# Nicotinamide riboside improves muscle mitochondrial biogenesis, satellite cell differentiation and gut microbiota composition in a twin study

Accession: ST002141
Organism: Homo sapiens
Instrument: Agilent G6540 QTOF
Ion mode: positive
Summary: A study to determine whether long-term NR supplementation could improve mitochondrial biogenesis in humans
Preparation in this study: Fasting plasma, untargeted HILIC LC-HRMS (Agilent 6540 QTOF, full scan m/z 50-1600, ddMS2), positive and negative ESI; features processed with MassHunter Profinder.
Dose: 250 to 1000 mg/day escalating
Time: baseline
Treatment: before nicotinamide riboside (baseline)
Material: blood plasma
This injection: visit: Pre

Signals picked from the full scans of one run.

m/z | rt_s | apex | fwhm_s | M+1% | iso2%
223.988 | 403 | 5.6e2 | 4 | - | -
425.369 | 403 | 4.8e2 | 6 | - | -
139.050 | 403 | 4.8e2 | 14 | - | -
1070.992 | 403 | 4.2e2 | 12 | - | -
419.997 | 404 | 1.5e3 | 16 | - | -
747.961 | 404 | 6.2e2 | 11 | - | -
628.498 | 404 | 4.4e2 | 27 | - | -
227.175 | 404 | 6.7e2 | 5 | - | -
212.146 | 404 | 5.7e2 | 4 | - | -
229.199 | 404 | 5.6e2 | 13 | - | -
141.958 | 405 | 5.4e2 | 9 | - | -
167.013 | 405 | 4.7e2 | 11 | - | -
428.336 | 406 | 6.4e2 | 26 | - | -
208.133 | 406 | 6.1e2 | 10 | - | -
226.179 | 406 | 5.6e2 | 21 | - | -
171.076 | 406 | 5.1e2 | 15 | - | -
152.117 | 406 | 3.9e2 | 8 | - | -
420.998 | 406 | 5.5e2 | 13 | - | -
424.000 | 407 | 6.2e2 | 17 | - | -
358.093 | 407 | 4.1e2 | 14 | - | -
377.326 | 408 | 7.3e2 | 9 | - | -
395.999 | 408 | 5.6e2 | 8 | - | -
312.327 | 408 | 4.7e2 | 7 | - | -
367.991 | 408 | 9.3e2 | 9 | - | -
203.064 | 409 | 5.2e2 | 14 | - | -
139.049 | 409 | 4.1e2 | 9 | - | -
111.054 | 409 | 4.1e2 | 4 | - | -
380.338 | 409 | 1.1e3 | 9 | - | -
257.223 | 409 | 5.5e2 | 13 | - | -
476.949 | 409 | 3.9e2 | 9 | - | -
146.081 | 410 | 7.4e2 | 5 | - | -
150.113 | 410 | 5.0e2 | 10 | - | -
205.083 | 411 | 8.3e2 | 4 | - | -
111.091 | 411 | 4.2e2 | 5 | - | -
158.964 | 411 | 3.9e2 | 7 | - | -
336.320 | 411 | 6.7e2 | 9 | - | -
679.510 | 411 | 4.2e2 | 34 | - | -
196.143 | 411 | 3.8e2 | 4 | - | -
175.144 | 412 | 2.1e3 | 3 | - | -
239.145 | 412 | 4.5e2 | 5 | - | -
157.132 | 412 | 4.4e2 | 4 | - | -
357.249 | 412 | 8.9e2 | 4 | - | -
395.356 | 412 | 6.0e2 | 14 | - | -
225.131 | 413 | 6.7e2 | 12 | - | -
179.130 | 413 | 6.5e2 | 3 | - | -
239.149 | 413 | 5.3e2 | 23 | - | -
223.989 | 413 | 4.5e2 | 13 | - | -
468.967 | 414 | 9.4e2 | 6 | - | -
485.992 | 414 | 7.1e2 | 5 | 45 | -
312.326 | 414 | 6.7e2 | 4 | - | -
311.314 | 414 | 5.2e2 | 26 | - | -
470.971 | 414 | 4.7e2 | 4 | - | -
116.070 | 414 | 4.5e2 | 4 | - | -
383.400 | 414 | 1.1e3 | 7 | - | -
472.965 | 414 | 4.1e2 | 4 | - | -
378.971 | 414 | 4.1e2 | 4 | - | -
64.016 | 415 | 1.0e3 | 7 | - | -
469.970 | 415 | 5.7e2 | 4 | - | -
300.202 | 415 | 4.8e2 | 2 | - | -
103.050 | 415 | 4.5e2 | 16 | - | -
437.339 | 415 | 3.9e2 | 4 | - | -
675.676 | 415 | 4.8e2 | 18 | - | -
380.337 | 416 | 8.3e2 | 8 | - | -
134.045 | 416 | 5.6e2 | 4 | - | -
165.111 | 416 | 4.9e2 | 13 | - | -
384.400 | 416 | 4.5e2 | 6 | - | -
425.367 | 416 | 4.2e2 | 6 | - | -
168.124 | 417 | 6.9e2 | 7 | - | -
227.175 | 417 | 5.5e2 | 10 | - | -
378.324 | 417 | 5.0e2 | 18 | - | -
195.185 | 417 | 4.9e2 | 21 | - | -
226.181 | 417 | 4.4e2 | 6 | - | -
210.161 | 417 | 3.9e2 | 7 | - | -
226.158 | 418 | 8.6e2 | 2 | - | -
212.141 | 418 | 5.3e2 | 6 | - | -
358.367 | 418 | 4.0e2 | 10 | - | -
114.091 | 418 | 3.9e2 | 5 | - | -
502.085 | 419 | 1.5e3 | 5 | 20 | -
218.001 | 419 | 6.3e2 | 4 | - | -
387.045 | 419 | 5.4e2 | 3 | - | -
111.055 | 419 | 5.4e2 | 9 | - | -
656.144 | 419 | 4.6e2 | 2 | - | -
391.342 | 419 | 4.5e2 | 6 | - | -
200.041 | 419 | 1.6e3 | 5 | - | -
524.067 | 419 | 8.8e2 | 4 | - | -
534.041 | 419 | 5.8e2 | 6 | 56 | -
279.159 | 419 | 5.7e2 | 6 | - | -
689.112 | 419 | 5.6e2 | 3 | 64 | -
365.065 | 420 | 1.3e3 | 3 | - | -
157.170 | 420 | 5.2e2 | 40 | - | -
711.086 | 420 | 5.1e2 | 3 | - | -
162.128 | 420 | 4.8e2 | 5 | - | -
256.001 | 420 | 4.6e2 | 6 | - | -
556.018 | 420 | 4.5e2 | 6 | - | -
243.206 | 420 | 4.2e2 | 9 | - | -
336.317 | 420 | 6.0e2 | 2 | - | -
167.012 | 420 | 5.8e2 | 9 | - | -
497.423 | 420 | 4.6e2 | 29 | - | -
83.060 | 420 | 4.4e2 | 7 | - | -
501.078 | 421 | 5.8e2 | 6 | - | -
